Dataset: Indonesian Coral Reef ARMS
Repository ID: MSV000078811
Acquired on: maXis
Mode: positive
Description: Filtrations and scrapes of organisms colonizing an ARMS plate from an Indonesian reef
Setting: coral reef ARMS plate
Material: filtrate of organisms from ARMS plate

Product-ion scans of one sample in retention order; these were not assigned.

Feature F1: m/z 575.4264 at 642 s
Large	575.4279
Medium	156.0081; 185.0580; 218.1214; 308.1787; 353.1870; 362.9222; 374.1900; 461.3453; 463.2995; 464.3083; 513.9976; 514.4805; 520.5961; 573.2900; 573.4354; 573.4847
Small	131.0680; 140.0345; 175.1546; 191.1011; 223.1002; 226.9451; 235.2258; 275.1878; 277.1307; 283.1522; 305.1488; 305.3227; 357.2232; 364.2240; 366.2552; 492.3544; 572.4924; 573.2576; 573.3282

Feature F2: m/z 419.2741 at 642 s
Large	419.2691
Medium	103.0108; 138.1052; 239.9656; 417.2146; 417.2548; 417.2936; 417.3393
Small	125.0191; 128.0437; 177.0775; 191.1354; 193.0789; 213.1122; 216.9296; 221.1165; 237.9197; 246.0904; 251.1236; 253.1435; 263.1574; 275.1647; 287.1094; 293.1264; 313.2119; 316.1613; 329.1912; 333.1501; 351.1402; 351.2110; 361.1650; 361.2345; 376.2411; 399.0135; 400.2708; 401.2878

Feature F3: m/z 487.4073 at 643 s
Large	485.2720; 485.3014; 487.4098
Medium	122.0988; 123.0839; 181.0832; 193.0872; 209.0783; 217.0733; 227.9506; 237.1175; 242.2464; 250.3046; 257.1333; 286.2721; 297.0707; 299.1498; 330.8943; 331.2818; 333.1718; 333.2082; 335.1475; 343.1230; 402.3601; 423.2364; 428.3293; 430.3336; 431.3168; 431.3664; 441.3278; 447.3820; 449.0590; 454.3806; 467.3223; 484.2925; 485.3693

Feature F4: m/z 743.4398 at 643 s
Large	226.9469; 494.5631; 743.4467
Medium	123.1218; 158.9659; 212.1001; 215.1195; 243.1588; 277.1667; 305.2038; 362.9261; 363.1965; 388.2270; 389.1727; 411.2410; 419.3082; 431.2603; 433.2259; 489.3618; 499.2251; 520.2860; 541.4254; 551.5170; 575.4696; 583.5405; 655.6003; 655.6411; 712.7979; 739.4485; 739.6897; 740.6212; 740.6682; 741.4409; 741.5150; 741.5958; 741.6870

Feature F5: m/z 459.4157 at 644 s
Large	51.0656; 151.0347; 159.1215; 165.0890; 177.1575; 184.8881; 189.0847; 191.1512; 193.0807; 207.0911; 225.0727; 249.1103; 256.0724; 287.1661; 291.1089; 291.2311; 319.2226; 323.0998; 331.1234; 334.1363; 343.1831; 347.1879; 358.1805; 361.2154; 368.2321; 371.2478; 373.2216; 391.2341; 399.2882; 401.2961; 415.2425; 417.3672; 437.7573; 447.6992; 456.7823; 457.2730

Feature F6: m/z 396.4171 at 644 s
Large	172.1670; 396.4185
Medium	105.0676; 109.1022; 123.0429; 137.0923; 149.1352; 151.1472; 153.1283; 156.1329; 173.1746; 180.9847; 181.0840; 181.1213; 195.0926; 208.0557; 239.0977; 247.1226; 251.1280; 253.2646; 255.1178; 260.0980; 267.1166; 296.3278; 307.1836; 329.1309; 329.1923; 359.2057; 365.1526; 376.2500; 379.2053; 381.1768; 394.2305; 394.3728; 394.4044
Small	219.1374

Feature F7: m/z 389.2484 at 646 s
Large	389.2484
Medium	387.2368
Small	121.0683; 122.0734; 123.0414; 132.9786; 173.1362; 179.1088; 193.0831; 195.0713; 199.0863; 203.1008; 205.0873; 215.0611; 225.0738; 237.0965; 258.2888; 259.1404; 261.1564; 263.7423; 264.1659; 275.1547; 279.0599; 287.1491; 306.8119; 317.1401; 319.1885; 325.3412; 327.1386; 329.1983; 331.2010; 333.2059; 334.1743; 355.0587; 387.2035; 387.2865

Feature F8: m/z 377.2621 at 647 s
Large	375.2490
Medium	125.0156; 137.0953; 138.0899; 165.0892; 165.1256; 166.0707; 171.0370; 173.0157; 179.0282; 181.0793; 189.9899; 193.0777; 203.1140; 205.0788; 207.1246; 223.0063; 237.1179; 263.0963; 266.1559; 277.1779; 278.1795; 279.1297; 289.1473; 305.1686; 315.2289; 315.2537; 317.1117; 317.1833; 319.1906; 319.2348; 333.1636; 361.1982; 375.0443; 375.2010; 375.3489

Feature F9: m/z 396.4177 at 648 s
Large	172.1670; 396.4197
Medium	107.9679; 111.0755; 121.1028; 123.0401; 132.9894; 144.1361; 158.1519; 158.9558; 161.0580; 164.9125; 172.2225; 173.0201; 173.1676; 181.0811; 188.9834; 205.0977; 208.1417; 215.1194; 239.0792; 248.1498; 253.1252; 261.1403; 270.1928; 273.1486; 296.3036; 309.1681; 312.3257; 394.2051
Small	128.0441; 178.9900; 179.0593; 195.0981; 259.1198; 394.3528

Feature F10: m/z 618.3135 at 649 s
Large	333.0631; 521.2199; 522.2231; 523.2192; 615.5282
Medium	137.0616; 181.0511; 226.9484; 315.0527; 329.1586; 335.0687; 336.0638; 378.3247; 523.2939; 524.2335; 615.3793; 616.3812; 616.4406; 616.4792; 616.4863; 616.5205
Small	151.0757; 179.1013; 209.0827; 268.3076; 291.2403; 317.0549; 404.2626; 416.9788; 508.5969; 525.2279; 526.2439; 557.5059; 577.2835; 582.8391; 614.9114

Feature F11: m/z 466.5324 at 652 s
Large	466.5309
Medium	179.0989; 195.0874; 237.1027; 265.1355; 271.3124; 279.1278; 293.1334; 353.0564; 428.3957; 463.2039; 463.2963; 464.2950
Small	111.0397; 126.0986; 139.0824; 145.0986; 163.1508; 183.0627; 195.0588; 207.2063; 212.0938; 222.1199; 226.9419; 234.1558; 251.1495; 261.0581; 267.2755; 268.2949; 307.1436; 332.3480; 335.1696; 398.1199; 402.2727; 406.1916; 464.3610

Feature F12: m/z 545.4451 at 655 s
Large	112.0846; 123.0431; 135.0036; 201.1123; 207.1349; 209.0787; 219.1313; 221.1867; 223.0882; 225.8405; 226.9501; 231.0901; 279.1368; 283.1528; 322.2128; 323.1853; 334.2051; 347.2988; 373.3135; 377.2773; 389.3058; 474.4062; 475.2954; 479.2435; 481.3023; 483.4469; 485.3761; 513.3221; 527.4439; 529.3530; 542.4335; 543.2679; 543.3356; 543.3671; 543.4399; 543.5006

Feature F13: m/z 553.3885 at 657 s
Large	295.1493; 313.1759; 492.5436; 493.5483; 550.3383; 551.3482; 551.6342
Medium	113.1277; 161.0575; 167.1355; 191.1038; 192.1728; 204.1348; 215.1143; 216.9184; 226.9477; 229.9624; 266.2869; 269.1266; 282.3036; 314.1758; 325.2057; 369.1480; 391.2079; 396.7426; 407.2616; 423.3431; 425.2906; 444.4105; 485.2960; 494.5629; 497.4373; 519.5628; 536.5663

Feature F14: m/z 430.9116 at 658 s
Large	158.9622
Medium	90.9767; 115.1521; 163.1432; 205.1914; 226.9500; 247.0501; 255.1586; 263.1977; 279.1677; 293.1663; 301.1638; 303.1428; 315.1702; 331.2096; 371.1741; 371.2931; 429.2349; 429.3210
Small	117.0521; 181.0727; 209.0669; 223.0909; 231.1291; 259.0808; 261.1275; 289.2062; 325.8057; 331.1806; 347.2189; 361.2145; 363.1425; 364.2129; 375.2210; 387.2032; 429.1746

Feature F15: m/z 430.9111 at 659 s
Large	158.9616; 226.9502
Medium	227.9560; 375.2482; 428.2264; 429.2213; 429.2893; 429.3165
Small	135.9944; 167.0740; 177.0883; 201.1179; 207.1835; 219.0841; 236.0327; 250.1161; 251.1382; 257.1497; 261.1386; 264.1319; 275.1756; 286.1143; 295.1259; 303.1950; 315.2169; 328.1850; 334.1940; 340.7828; 345.2948; 351.1370; 355.2215; 363.1845; 369.2099; 373.2293; 385.0876; 388.1048

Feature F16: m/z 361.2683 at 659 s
Large	151.0822; 158.9625; 207.1033; 225.0783; 262.1528
Medium	45.0676; 90.9756; 108.0567; 109.0999; 111.0418; 113.0961; 151.1519; 177.0857; 180.8988; 189.9805; 191.0656; 195.1368; 202.1664; 207.1377; 219.1341; 228.0291; 228.1614; 233.1094; 247.1160; 255.1556; 258.3032; 271.1552; 273.1746; 276.1168; 291.1967; 292.1485; 331.1845; 344.2970; 345.1543; 359.1707; 361.2666

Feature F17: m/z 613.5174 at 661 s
Large	611.3971; 613.5210
Medium	123.1156; 125.1280; 137.0568; 151.1465; 158.9777; 181.0935; 191.0211; 200.9310; 226.9463; 235.1309; 270.9745; 355.2099; 362.9427; 403.3036; 417.3134; 473.4687; 477.2266; 477.3614; 479.3334; 481.3094; 487.2574; 496.9797; 513.4531; 514.4724; 515.4762; 521.5557; 527.4657; 569.4763; 610.3737; 611.5167; 611.8875; 611.9219

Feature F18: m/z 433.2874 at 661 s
Large	125.0212; 158.9614; 291.2129; 299.1185; 349.2365; 431.2590; 431.3464; 433.2863
Medium	139.1055; 184.8876; 200.1616; 209.1413; 222.1223; 227.9546; 229.0726; 235.1279; 263.1538; 278.1040; 279.0807; 287.1311; 291.1857; 299.1529; 303.1803; 305.0998; 312.2858; 313.2115; 333.2041; 347.1938; 347.2568; 365.2045; 369.1209; 371.2253; 375.2221; 379.1765; 389.2244; 417.2612

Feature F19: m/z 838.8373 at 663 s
Large	226.9493; 362.9219; 430.9082; 498.9002; 522.5884
Medium	90.9754; 227.9504; 294.9344; 359.1741; 363.1685; 367.1429; 371.2272; 414.2599; 433.9245; 490.7786; 495.5655; 508.5745; 509.5912; 513.3160; 515.3472; 521.9241; 523.2891; 523.5934; 629.5673; 702.8348; 767.5518; 771.6487; 835.5441; 835.6353
Small	247.0465; 279.1506; 281.1894; 286.3089; 299.1565; 377.2568; 793.6252

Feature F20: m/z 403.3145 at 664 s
Large	103.0289; 123.0750; 123.1147; 129.1246; 163.1048; 204.1574; 219.1366; 255.1613; 291.1488; 304.7975; 312.3422; 325.1373; 333.1716; 401.3001; 403.3123
Medium	144.0335; 177.1329; 179.1039; 194.0840; 247.1248; 265.1512; 269.0774; 288.2318; 289.1185; 303.1561; 306.1333; 313.1892; 315.1944; 333.2697; 343.1522; 343.2097; 347.1828; 360.2991; 375.1683; 385.2077; 387.2104

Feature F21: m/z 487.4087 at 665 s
Large	123.0770; 137.0567; 139.1312; 158.9639; 163.1503; 173.0506; 207.0997; 215.1272; 227.1245; 235.1605; 237.1437; 262.9516; 281.1023; 285.0168; 293.1552; 305.1218; 313.1690; 321.2484; 323.1410; 336.1495; 359.2868; 388.2680; 401.3297; 402.3304; 419.2841; 422.0901; 423.3259; 427.3599; 428.2584; 429.2928; 431.2933; 444.1537; 456.7500; 485.2249; 485.2884; 485.3963

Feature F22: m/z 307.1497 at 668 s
Large	305.1575; 307.1521
Medium	184.9138; 195.0967; 209.0975; 210.1263; 246.1862; 273.1138; 275.1437

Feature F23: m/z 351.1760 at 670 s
Large	349.1868
Medium	115.0885; 123.0394; 135.0056; 135.0472; 142.1179; 163.0651; 164.9180; 167.0978; 168.0794; 169.0743; 173.0545; 179.0692; 181.0842; 194.0934; 195.0846; 210.0676; 217.1184; 218.1637; 219.0966; 221.0690; 225.1060; 231.1029; 245.1091; 249.1076; 261.1364; 285.1365; 289.1345; 291.1268; 291.2317; 292.1597; 293.1437; 303.1787; 304.1950; 349.1494; 349.2722

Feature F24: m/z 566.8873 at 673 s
Large	158.9615; 226.9496
Medium	563.3705; 564.3745; 565.3715
Small	95.0815; 123.0333; 164.0776; 165.0470; 165.1631; 207.1005; 211.0860; 227.9460; 235.1285; 238.1124; 239.1928; 291.1220; 291.1560; 294.1147; 296.1658; 296.9890; 333.2487; 353.1726; 359.2731; 455.2770; 466.5232; 474.3063; 487.3247; 506.2844; 507.5717; 533.8423; 535.8307; 562.1493; 563.2983; 563.4903; 565.3023

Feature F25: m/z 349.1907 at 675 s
Large	123.0398; 179.0615; 181.0512; 185.1150; 192.0681; 193.0818; 197.1128; 207.0573; 213.0078; 215.0197; 217.0470; 221.1331; 235.0824; 241.0708; 241.1450; 251.0863; 257.1302; 274.1489; 279.1909; 281.1298; 289.1797; 289.2120; 291.1183; 291.1489; 291.2066; 293.1304; 303.1496; 304.1797; 320.1790; 331.1443; 332.1773; 346.3567; 347.2021; 347.2648
Medium	152.0658; 235.9927

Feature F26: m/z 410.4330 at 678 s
Large	158.1504; 251.0411; 277.1403; 410.4268
Medium	98.1032; 109.1035; 123.0417; 129.0858; 132.9885; 179.1780; 185.1169; 186.1745; 187.0310; 193.0675; 201.1309; 210.1206; 215.1239; 219.0899; 221.1085; 231.0827; 235.1181; 237.1121; 247.1522; 254.2775; 255.1161; 269.1616; 279.1498; 284.1837; 293.0730; 294.1302; 307.1990; 320.1848; 333.1815; 335.1900; 377.1630; 408.2242

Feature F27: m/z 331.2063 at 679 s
Large	331.2073
Medium	90.9794; 97.0635; 123.0774; 125.0994; 148.1086; 165.0938; 171.0541; 229.1063; 240.2620; 275.1221; 277.1495; 329.2089
Small	91.0515; 122.0286; 125.1662; 239.1342

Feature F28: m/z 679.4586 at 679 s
Large	226.9487; 228.9527; 327.1436; 341.0215; 551.3255; 607.3893; 612.3665; 663.4504; 677.4628; 677.4991; 679.4578
Medium	49.0715; 101.0608; 177.9952; 206.1333; 238.2271; 268.9572; 270.9752; 277.2191; 292.9722; 322.1660; 323.2207; 336.2236; 336.9868; 371.1895; 389.0187; 446.8774; 479.2299; 487.3288; 492.3814; 574.2563; 658.4559; 664.4520; 675.5093; 677.3307; 677.4467

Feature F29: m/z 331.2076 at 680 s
Large	331.2093
Medium	329.1905
Small	109.1020; 123.0444; 123.0775; 128.9464; 135.0885; 146.0955; 191.2336; 202.0250; 205.0377; 212.1057; 214.1862; 227.1555; 240.2653; 249.1477; 261.1223; 263.1187; 273.1451; 275.1059; 275.1587; 316.1891; 317.1631; 329.0800

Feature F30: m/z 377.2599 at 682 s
Large	163.0696; 293.1665; 375.2217; 375.2459
Medium	109.0209; 121.0960; 125.0571; 125.0972; 161.1361; 175.0342; 179.1443; 181.1264; 191.0656; 207.0947; 238.1012; 240.2374; 242.0950; 249.1130; 251.0992; 253.1027; 259.1451; 275.1519; 275.1816; 291.0779; 291.1492; 291.1933; 301.1813; 319.1818; 321.1845; 332.1886; 333.1542; 333.2140; 357.2248; 375.1306; 375.1726; 375.3071

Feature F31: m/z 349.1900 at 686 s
Large	274.1574; 347.2006; 349.1896
Medium	99.0784; 121.0705; 123.0429; 133.0290; 138.0945; 152.1160; 163.1519; 167.0287; 172.0797; 179.0681; 194.9600; 215.0621; 217.0485; 221.1228; 223.0924; 235.1320; 245.1565; 247.1706; 250.1127; 259.1659; 261.1820; 267.1243; 275.1205; 279.1197; 281.1350; 293.1649; 303.1413; 303.2141; 319.1458; 321.1578; 347.1743; 347.2431; 347.2747

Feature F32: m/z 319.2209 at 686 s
Large	109.1005; 123.0812; 257.1225; 259.1723; 261.1466; 262.1447; 264.1691; 307.7852; 317.1470; 317.1860; 317.2853; 319.2176
Medium	191.0667; 293.0967

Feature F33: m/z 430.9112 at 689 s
Large	158.9611; 161.0199; 203.0325; 205.1120; 247.1066; 261.1322; 319.1886; 319.2682; 371.1859; 371.2915; 373.2556; 412.1974; 429.2665; 429.3253
Medium	90.9757; 134.9982; 187.0537; 205.0803; 217.0472; 219.1341; 293.1358; 305.2132; 331.1772; 343.1393; 344.2157; 346.1867; 361.1126; 361.1958; 371.2424; 382.1210; 383.1021; 384.2834; 385.1617; 385.2281; 415.2742; 428.2929

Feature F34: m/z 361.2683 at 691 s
Large	111.9936; 123.0440; 133.1036; 153.0858; 158.9622; 188.9799; 211.1205; 226.9407; 255.1580; 268.2996; 273.1113; 301.1693; 302.1034; 303.1414; 313.1961; 345.1791; 359.1983; 359.2257
Medium	108.0792; 159.0003; 164.9220; 178.9946; 179.1011; 233.1178; 249.1083; 261.1024; 289.1287; 291.2196; 293.2065; 296.1106; 303.1477; 303.1906; 305.1518; 306.3003; 315.1871; 315.8978

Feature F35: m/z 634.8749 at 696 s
Large	226.9480
Medium	158.9615; 227.9504; 362.9344; 448.3260; 632.5075
Small	44.9821; 115.0859; 124.0863; 163.0365; 179.1042; 209.0699; 221.1599; 251.1180; 275.1749; 294.9336; 300.9740; 321.1665; 359.1937; 362.1874; 363.1805; 373.2708; 395.1629; 430.3465; 434.3691; 457.3132; 473.1494; 503.3907; 537.6195; 545.4377; 563.4994; 569.3684; 598.8873; 631.2405; 631.4543; 631.5037

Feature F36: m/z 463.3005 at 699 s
Large	463.3025
Medium	123.0416; 181.0798; 226.9493; 235.1305; 275.1885; 337.1614; 403.2799; 446.2992; 460.3405; 461.2788; 461.3509
Small	90.9776; 106.0962; 165.0823; 173.0593; 175.1498; 176.9799; 177.1282; 179.0640; 197.0657; 219.1137; 224.9173; 251.0836; 291.1562; 295.1159; 310.7448; 331.9821; 345.0992; 360.1265; 363.2000; 393.2310; 401.2480; 416.2812; 460.3719; 460.4433

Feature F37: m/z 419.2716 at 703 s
Large	417.2540; 419.2701
Medium	191.0754; 193.0911; 359.1841; 417.3287
Small	107.0870; 123.0417; 156.0687; 159.1144; 164.0783; 202.0965; 213.0060; 215.0238; 221.0781; 221.1580; 237.1418; 246.1606; 248.1381; 249.1110; 250.0763; 253.0943; 263.1632; 273.1265; 274.0812; 275.1579; 291.1212; 291.2319; 293.1307; 305.1750; 307.1775; 329.2656; 333.2026; 335.2624; 358.1249; 373.1804

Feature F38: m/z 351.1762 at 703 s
Large	123.0405; 151.0327; 160.1378; 193.0911; 197.1166; 206.0800; 214.0851; 217.0482; 219.1822; 223.0831; 235.1326; 256.0699; 261.1784; 291.1592; 304.2508; 324.1461; 328.9152; 331.1389; 332.1719; 349.1871
Medium	111.0046; 192.1575; 252.1421; 277.1409; 278.1856; 293.1371; 306.2364; 322.2533; 333.1702; 348.2132; 351.1741

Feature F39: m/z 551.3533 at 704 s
Large	320.2202; 492.5464; 549.3466; 551.3558
Medium	99.0427; 129.1143; 144.0728; 151.1110; 153.0574; 158.9644; 170.0880; 178.0865; 189.0416; 215.1290; 222.0885; 222.1182; 235.1266; 261.1046; 262.0252; 266.2368; 282.3095; 291.1539; 291.2274; 313.1789; 319.1988; 323.1867; 331.2659; 345.0673; 361.2242; 451.3002; 485.3870; 504.8280; 548.2972; 548.3484; 548.4061; 548.8561

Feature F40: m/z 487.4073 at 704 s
Large	191.1078; 216.9209; 226.9509; 375.3252; 417.3658; 427.3088; 485.2935; 485.3627; 485.3971; 487.4065
Medium	142.0968; 161.0990; 182.0875; 192.0610; 217.0835; 257.0712; 280.2978; 283.1240; 307.1812; 315.2074; 318.7971; 335.1351; 343.1548; 343.2544; 349.2839; 377.2287; 385.1286; 416.3885; 419.4034; 429.2267; 443.2101; 443.3820; 444.8164; 484.7602; 485.2365; 485.7949
